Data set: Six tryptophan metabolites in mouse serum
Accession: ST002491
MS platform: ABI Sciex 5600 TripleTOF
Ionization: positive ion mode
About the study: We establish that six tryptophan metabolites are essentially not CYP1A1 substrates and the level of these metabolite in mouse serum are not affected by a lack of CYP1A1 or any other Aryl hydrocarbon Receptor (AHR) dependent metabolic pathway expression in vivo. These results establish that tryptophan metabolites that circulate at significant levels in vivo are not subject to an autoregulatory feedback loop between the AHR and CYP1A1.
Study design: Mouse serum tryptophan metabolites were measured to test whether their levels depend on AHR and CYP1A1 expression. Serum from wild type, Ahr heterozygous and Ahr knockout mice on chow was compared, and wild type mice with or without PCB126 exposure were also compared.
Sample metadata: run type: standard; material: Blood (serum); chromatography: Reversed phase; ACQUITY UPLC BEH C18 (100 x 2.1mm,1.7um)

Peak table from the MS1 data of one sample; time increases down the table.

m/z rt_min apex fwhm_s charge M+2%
112.0062 4.95 8.1e1 36 - -
80.0494 4.95 7.7e1 62 - -
178.1218 4.95 6.3e1 19 - -
265.8594 4.95 5.8e1 24 - -
55.0089 4.99 3.0e2 52 - -
191.1046 4.99 5.8e1 14 - -
337.1062 5.03 6.3e1 19 - -
370.1395 5.07 1.1e3 12 - -
115.0751 5.07 2.3e2 10 - -
289.1248 5.07 1.2e2 24 - -
262.8555 5.07 6.5e1 24 - -
209.9398 5.07 6.5e1 14 - -
144.0805 5.11 5.1e2 10 - -
313.9060 5.11 1.6e2 21 - -
336.1307 5.11 1.3e2 17 - -
295.8525 5.11 8.9e1 24 - -
374.1008 5.11 8.8e1 21 - -
304.8911 5.11 7.3e1 19 - -
547.3473 5.11 4.0e1 12 - -
313.1609 5.15 4.3e2 12 - -
299.1451 5.15 3.9e2 19 - -
215.0895 5.15 3.0e2 14 - -
293.1975 5.15 2.4e2 14 - -
373.0976 5.15 2.0e2 24 - -
369.1985 5.15 2.0e2 17 - -
135.9464 5.15 1.9e2 12 - -
275.1627 5.15 1.9e2 12 - -
160.9597 5.15 1.6e2 19 - -
288.9223 5.15 1.5e2 21 - -
417.2459 5.15 1.3e2 21 - -
84.9944 5.15 1.3e2 17 - -
315.1423 5.15 1.1e2 7 - -
148.9320 5.15 1.1e2 17 - -
213.0732 5.15 1.0e2 26 - -
253.9095 5.15 1.0e2 19 - -
153.0528 5.15 9.5e1 50 - -
253.1032 5.15 8.2e1 14 - -
361.2370 5.15 7.2e1 17 - -
132.9646 5.15 5.9e1 17 - -
111.0106 5.19 6.0e1 26 - -
222.0762 5.23 4.8e2 17 - -
244.0587 5.23 2.5e2 17 - -
176.0701 5.23 1.4e2 17 - -
156.0413 5.23 1.0e2 64 - -
414.2677 5.23 7.6e1 59 - -
228.0867 5.27 6.8e1 24 - -
343.1740 5.31 1.3e2 31 - -
425.3101 5.31 1.3e2 12 - -
117.9596 5.31 7.1e1 10 - -
186.9235 5.31 3.6e1 10 - -
393.2939 5.35 4.4e2 21 - -
373.2186 5.35 4.1e2 24 - -
329.1957 5.35 2.8e2 33 - -
223.9884 5.35 2.5e2 7 - -
255.1197 5.35 2.3e2 81 - -
110.9597 5.35 1.1e2 83 - -
103.9567 5.35 7.3e1 40 - -
109.1006 5.35 6.2e1 45 - -
184.9231 5.35 4.8e1 33 - -
161.5489 5.39 1.0e3 7 - -
285.1291 5.39 3.4e2 17 - -
56.0118 5.39 3.1e2 52 - -
82.0134 5.39 1.5e2 12 - -
145.9532 5.39 1.3e2 33 - -
134.0816 5.39 1.1e2 24 - -
113.9630 5.43 9.6e2 107 - -
128.9516 5.43 5.8e2 17 - -
257.1363 5.43 4.9e2 12 - -
208.9438 5.43 4.8e2 38 - -
143.9591 5.43 4.3e2 14 - -
171.0996 5.43 4.0e2 21 - -
115.9636 5.43 3.9e2 12 - -
125.9858 5.43 3.7e2 17 - -
183.9296 5.43 2.8e2 17 - -
141.0706 5.43 2.7e2 19 - -
87.9232 5.43 2.4e2 14 - -
351.2358 5.43 2.0e2 24 - -
56.9416 5.43 1.6e2 19 - -
337.1197 5.47 7.5e2 10 - -
384.2286 5.47 1.4e2 19 - -
230.8904 5.47 9.7e1 126 - -
215.1259 5.51 5.4e2 31 - -
297.0829 5.51 2.2e2 17 - -
389.2510 5.51 2.0e2 29 - -
185.1145 5.51 1.5e2 19 - -
139.1112 5.51 1.4e2 14 - -
314.9070 5.51 6.7e1 31 - -
271.1152 5.55 8.7e1 19 - -
369.1942 5.55 5.8e1 12 - -
301.1361 5.59 9.6e1 26 - -
69.0098 5.59 9.2e1 24 - -
445.2770 5.59 5.2e1 14 - -
333.1516 5.62 1.4e2 7 - -
293.8545 5.62 1.2e2 29 - -
318.1238 5.66 1.8e2 17 - -
54.4968 5.66 4.7e1 43 - -
358.1993 5.70 1.7e2 24 - -
205.0850 5.70 1.4e2 21 - -
251.1838 5.70 1.1e2 50 - -
181.0840 5.70 1.1e2 17 - -
221.1532 5.70 1.0e2 19 - -
209.1153 5.70 9.9e1 48 - -
357.1894 5.70 7.9e1 26 - -
141.9367 5.70 7.1e1 17 - -
153.0889 5.70 6.8e1 24 - -
101.0593 5.70 6.5e1 29 - -
94.9644 5.70 3.7e1 10 - -
61.0074 5.74 2.8e2 19 - -
257.2503 5.74 2.6e2 12 - -
275.8884 5.74 2.3e2 12 - -
293.1960 5.74 2.0e2 14 - -
475.2864 5.74 1.9e2 10 - -
371.3145 5.74 1.8e2 10 - -
171.0616 5.74 1.8e2 10 - -
236.1675 5.74 1.8e2 10 - -
151.0350 5.74 1.4e2 19 - -
332.2144 5.74 1.4e2 19 - -
371.2025 5.74 1.2e2 12 - -
109.9432 5.74 1.2e2 17 - -
155.0684 5.74 1.2e2 14 - -
467.3213 5.74 1.2e2 50 - -
165.0912 5.74 1.1e2 24 - -
425.3104 5.74 1.1e2 76 - -
67.5215 5.74 1.1e2 24 - -
296.8605 5.74 1.1e2 24 - -
148.9328 5.74 1.1e2 29 - -
267.1192 5.74 8.3e1 19 - -
120.9683 5.74 5.6e1 21 - -
169.0853 5.74 5.0e1 14 - -
153.0544 5.78 2.5e2 17 - -
185.9255 5.78 6.9e1 14 - -
355.1087 5.78 6.4e1 29 - -
80.0499 5.78 6.0e1 17 - -
294.8620 5.78 5.9e1 26 - -
187.9223 5.78 5.8e1 17 - -
209.0930 5.82 2.2e2 17 - -
151.0728 5.82 4.0e1 17 - -
368.1243 5.86 9.4e1 21 - -
75.0438 5.86 7.8e1 43 - -
256.0789 5.86 7.0e1 21 - -
241.0759 5.90 3.6e2 10 - -
417.2449 5.90 1.7e2 52 - -
329.1541 5.90 1.5e2 26 - -
279.0936 5.90 1.5e2 33 - -
395.2620 5.90 1.3e2 12 - -
247.8939 5.90 1.0e2 24 - -
195.1247 5.90 7.5e1 14 - -
327.0772 5.90 7.4e1 19 - -
179.1057 5.90 7.1e1 38 - -
97.9993 5.90 7.0e1 19 - -
153.0915 5.90 6.6e1 26 - -
155.0019 5.90 6.3e1 10 - -
367.2673 5.94 3.5e2 10 - -
409.2811 5.94 2.7e2 17 - -
182.9848 5.94 2.1e2 17 - -
306.1589 5.94 1.9e2 12 - -
305.1569 5.94 1.9e2 29 - -
241.8832 5.94 1.2e2 14 - -
111.0092 5.94 1.1e2 26 - -
227.1275 5.94 9.7e1 38 - -
125.9643 5.94 7.9e1 55 - -
69.9933 5.94 7.8e1 57 - -
193.0835 5.94 6.6e1 26 - -
78.9988 5.98 5.9e1 100 - -
156.0416 6.02 5.0e2 12 - -
130.0648 6.02 2.6e2 7 - -
373.0996 6.02 1.2e2 40 - -
140.0679 6.06 6.5e2 135 - -
372.1057 6.06 2.7e2 19 - -
73.5317 6.06 2.0e2 19 - -
111.9696 6.06 1.6e2 24 - -
127.0741 6.06 1.5e2 14 - -
142.9658 6.06 1.3e2 19 - -
167.9166 6.06 1.3e2 21 - -
151.1109 6.06 1.1e2 36 - -
144.9578 6.06 1.0e2 14 - -
183.0626 6.06 8.8e1 55 - -
287.1463 6.06 7.3e1 55 - -
371.1020 6.10 4.6e2 24 - -
336.1302 6.10 3.2e2 24 - -
195.1013 6.10 2.3e2 17 - -
313.9065 6.10 2.1e2 81 - -
351.2407 6.10 1.4e2 26 - -
69.0124 6.10 1.2e2 59 - -
207.1005 6.10 1.1e2 26 - -
137.9636 6.10 1.1e2 48 - -
59.0491 6.10 9.6e1 29 - -
191.0670 6.10 7.7e1 29 - -
132.9634 6.10 7.6e1 29 - -
304.8891 6.10 6.1e1 36 - -
158.0027 6.10 4.4e1 33 - -
327.2013 6.14 1.2e2 19 - -
241.8840 6.18 9.5e1 19 - -
125.0954 6.18 4.9e1 52 - -
275.1612 6.22 3.7e2 7 - -
55.0100 6.22 2.5e2 21 - -
395.2662 6.22 7.4e1 19 - -
275.8901 6.26 1.2e2 19 - -
193.0834 6.26 1.1e2 21 - -
140.9959 6.26 7.9e1 17 - -
332.2112 6.26 7.9e1 21 - -
120.9680 6.26 6.3e1 19 - -
299.1470 6.30 1.4e2 12 - -
309.1325 6.30 1.2e2 33 - -
165.0895 6.30 1.1e2 19 - -
109.1004 6.30 8.0e1 17 - -
191.9351 6.30 7.7e1 19 - -
169.0851 6.30 7.4e1 19 - -
155.0017 6.30 4.7e1 26 - -
98.9844 6.30 4.6e1 19 - -
475.3226 6.34 5.2e2 7 - -
389.2503 6.34 4.1e2 10 - -
357.1854 6.34 2.9e2 10 - -
447.2909 6.34 2.7e2 10 - -
131.9663 6.34 2.7e2 10 - -
194.1160 6.34 2.6e2 14 1 -
218.0811 6.34 2.4e2 10 - -
142.9633 6.34 2.0e2 26 - -
153.0534 6.34 1.9e2 10 - -
387.2337 6.34 1.8e2 12 - -
288.9220 6.34 1.5e2 12 - -
172.9550 6.34 1.4e2 26 - -
183.9607 6.34 1.2e2 12 - -
185.9234 6.34 1.1e2 29 - -
119.0856 6.34 1.1e2 12 - -
329.1573 6.34 1.1e2 31 - -
129.0497 6.34 1.0e2 10 - -
267.1189 6.34 9.5e1 12 - -
414.2678 6.34 9.2e1 24 - -
547.3430 6.34 9.0e1 17 - -
225.9132 6.34 7.7e1 19 - -
226.9516 6.34 5.8e1 12 - -
181.9260 6.38 6.0e1 17 - -
393.2085 6.38 5.1e1 19 - -
221.1537 6.42 8.6e1 33 - -
453.3063 6.42 8.3e1 59 - -
219.8981 6.42 7.9e1 17 - -
174.9546 6.42 5.7e1 21 - -
294.8622 6.46 8.4e1 17 - -
187.9238 6.46 7.9e1 29 - -
210.9318 6.46 6.6e1 29 - -
118.0650 6.50 1.1e3 7 - -
244.0283 6.50 8.8e2 10 - -
238.0720 6.50 3.7e2 7 - -
401.2148 6.50 1.4e2 114 - -
261.1311 6.50 1.4e2 29 - -
536.1639 6.50 1.3e2 26 - -
139.9867 6.50 1.2e2 12 - -
436.3411 6.50 8.0e1 17 - -
183.9254 6.50 6.8e1 26 - -
250.0459 6.54 1.1e3 10 - -
146.0594 6.54 8.1e2 10 - -
143.0723 6.54 4.5e2 10 - -
269.0755 6.54 4.1e2 12 - -
392.2874 6.54 2.6e2 76 - -
176.0702 6.54 2.4e2 12 - -
358.1996 6.54 2.1e2 12 - -
343.1712 6.54 2.0e2 12 - -
393.2969 6.54 1.6e2 26 - -
355.0690 6.54 1.4e2 19 - -
371.3159 6.54 1.2e2 31 - -
239.2362 6.54 1.1e2 14 - -
316.1821 6.54 1.0e2 14 - -
83.9404 6.54 8.4e1 95 - -
327.1784 6.54 7.3e1 26 - -
67.5219 6.54 6.9e1 19 - -
257.0986 6.54 6.7e1 33 - -
157.0832 6.57 3.2e2 33 - -
82.0140 6.57 1.7e2 14 - -
227.0886 6.57 1.7e2 21 - -
303.8798 6.57 1.6e2 24 - -
437.2368 6.57 1.4e2 19 - -
112.0060 6.57 7.8e1 67 - -
185.1152 6.61 1.7e2 21 - -
306.1595 6.69 5.1e2 10 - -
221.1146 6.69 1.0e2 26 - -
239.0896 6.73 4.8e2 10 - -
161.0474 6.73 4.2e2 7 - -
116.0491 6.73 4.1e2 10 - -
343.1068 6.73 4.0e2 24 - -
409.2770 6.73 2.4e2 14 - -
285.2786 6.73 1.6e2 36 - -
313.1417 6.73 1.4e2 19 - -
134.0825 6.73 1.1e2 21 - -
183.1001 6.73 1.0e2 43 - -
97.9999 6.73 8.5e1 14 - -
56.9647 6.77 2.1e2 17 - -
395.2646 6.77 1.5e2 48 - -
125.9615 6.77 1.1e2 33 - -
151.1120 6.77 1.1e2 36 - -
207.0987 6.77 9.4e1 55 - -
387.1974 6.81 8.7e1 14 - -
219.1741 6.81 7.3e1 24 - -
154.9660 6.85 1.8e2 24 - -
89.5064 6.85 1.1e2 48 - -
123.9640 6.85 1.0e2 38 - -
153.0902 6.85 9.1e1 26 - -
117.0572 6.89 8.8e2 7 - -
91.0542 6.89 3.2e2 12 - -
195.9116 6.89 3.0e2 21 - -
257.2477 6.89 1.9e2 31 - -
91.0133 6.89 1.8e2 24 - -
475.2868 6.89 1.3e2 17 - -
371.3176 6.89 1.1e2 26 - -
371.1048 6.93 5.9e2 12 - -
143.9588 6.93 5.7e2 10 - -
211.0940 6.93 3.0e2 17 - -
116.0708 6.93 2.9e2 10 - -
111.0084 6.93 2.9e2 14 - -
388.0968 6.93 2.7e2 12 - -
148.9313 6.93 2.3e2 14 - -
139.9620 6.93 2.0e2 19 - -
108.9611 6.93 1.6e2 19 - -
109.9428 6.93 1.1e2 29 - -
171.9923 6.97 2.1e2 45 - -
357.1898 6.97 2.0e2 10 - -
489.3013 6.97 1.6e2 21 - -
138.9752 6.97 1.5e2 24 - -
135.9249 6.97 1.2e2 14 - -
78.9989 6.97 1.1e2 14 - -
269.1354 6.97 1.0e2 26 - -
115.0742 6.97 9.5e1 29 - -
204.0987 6.97 8.0e1 40 - -
54.4970 6.97 7.5e1 31 - -
365.1138 7.05 1.2e3 14 - -
387.0951 7.05 6.3e2 24 - -
241.1047 7.05 4.0e2 21 - -
293.8564 7.05 1.1e2 17 - -
279.1531 7.05 7.9e1 17 - -
115.9385 7.05 4.4e1 14 - -
109.1012 7.09 1.0e3 7 - -
315.1775 7.09 4.4e2 69 - -
337.1192 7.09 2.2e2 10 - -
459.2593 7.09 1.8e2 24 - -
358.1990 7.09 1.1e2 17 - -
415.2304 7.09 1.0e2 29 - -
136.1134 7.09 9.3e1 36 - -
153.0538 7.09 9.0e1 83 - -
299.1103 7.09 8.6e1 12 - -
223.9870 7.09 7.4e1 21 - -
134.0806 7.09 7.1e1 17 - -
525.2923 7.09 7.0e1 12 - -
243.8845 7.09 5.4e1 17 - -
431.2596 7.13 3.7e2 14 - -
279.1175 7.13 2.1e2 12 - -
277.1416 7.13 2.1e2 14 - -
187.9236 7.13 2.0e2 12 - -
303.8829 7.13 1.8e2 29 - -
225.9136 7.13 1.7e2 12 - -
101.0594 7.13 1.7e2 12 - -
271.1152 7.13 1.6e2 12 - -
177.0896 7.13 1.3e2 12 - -
151.0358 7.13 1.2e2 10 - -
141.0709 7.13 1.1e2 17 - -
414.2688 7.13 1.0e2 19 - -
120.9683 7.13 9.0e1 14 - -
130.1582 7.13 8.6e1 17 - -
436.3414 7.13 5.2e1 17 - -
137.9642 7.17 7.7e1 17 - -
281.1347 7.17 7.1e1 14 - -
245.0993 7.17 5.7e1 24 - -
185.9238 7.17 5.6e1 21 - -
311.1441 7.17 5.1e1 21 - -
52.0053 7.17 4.6e1 21 - -
199.1303 7.21 2.2e2 14 - -
69.0447 7.21 5.8e1 24 - -
303.1125 7.25 9.0e2 10 - -
343.1059 7.25 8.3e2 12 - -
239.0888 7.25 1.5e2 36 - -
393.2950 7.25 1.1e2 14 - -
273.1680 7.29 9.5e2 19 1 22
295.8955 7.29 1.4e2 10 - -
201.0726 7.29 1.2e2 19 - -
327.1791 7.29 1.1e2 33 - -
210.9360 7.29 7.7e1 17 - -
417.2451 7.33 2.9e2 33 - -
251.1846 7.33 2.3e2 21 - -
182.9849 7.33 2.1e2 19 - -
80.0501 7.33 1.4e2 21 - -
205.0843 7.33 1.4e2 55 - -
129.0534 7.33 1.4e2 19 - -
235.1679 7.33 1.3e2 19 - -
112.0059 7.33 1.3e2 31 - -
62.0238 7.33 1.3e2 52 - -
56.0495 7.33 1.1e2 43 - -
178.1232 7.33 9.4e1 19 - -
117.0570 7.37 5.4e2 10 - -
203.0020 7.37 3.5e2 14 - -
118.0648 7.37 2.4e2 17 - -
313.1436 7.37 1.3e2 45 - -
69.0137 7.37 1.2e2 26 - -
279.0910 7.37 9.2e1 29 - -
192.0650 7.37 8.8e1 26 - -
393.2085 7.37 8.6e1 21 - -
230.8911 7.37 6.5e1 19 - -
150.1265 7.37 6.3e1 24 - -
302.0200 7.41 8.8e2 7 - -
371.2025 7.41 1.6e2 45 - -
171.1001 7.41 1.1e2 21 - -
82.0140 7.41 9.7e1 33 - -
